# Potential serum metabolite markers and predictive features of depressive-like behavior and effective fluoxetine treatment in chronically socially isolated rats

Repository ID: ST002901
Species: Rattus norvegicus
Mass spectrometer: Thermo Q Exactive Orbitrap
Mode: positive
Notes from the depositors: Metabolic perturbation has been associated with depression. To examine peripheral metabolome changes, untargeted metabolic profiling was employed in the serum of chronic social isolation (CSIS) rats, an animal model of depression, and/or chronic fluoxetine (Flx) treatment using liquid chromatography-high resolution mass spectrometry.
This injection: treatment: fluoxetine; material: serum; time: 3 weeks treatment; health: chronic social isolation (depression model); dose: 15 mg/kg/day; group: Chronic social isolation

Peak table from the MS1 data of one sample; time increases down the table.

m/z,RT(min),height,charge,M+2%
64.0160,31.77,1.5e5,-,-
82.0480,31.83,2.4e5,-,-
104.1068,31.95,9.2e5,-,-
83.0805,31.95,3.7e4,-,-
60.0446,32.18,4.4e5,-,-
84.0574,32.18,3.3e5,-,-
67.0417,32.18,1.2e5,-,-
81.0421,32.24,4.2e4,-,-
84.0609,32.24,2.1e4,-,-
146.9800,32.30,7.1e5,-,-
84.0572,32.30,4.4e5,-,-
60.0446,32.48,4.0e5,-,-
82.0480,32.48,2.3e5,-,-
60.0446,32.71,4.3e5,-,-
83.0667,32.71,3.6e4,-,-
105.0421,32.77,3.1e5,-,-
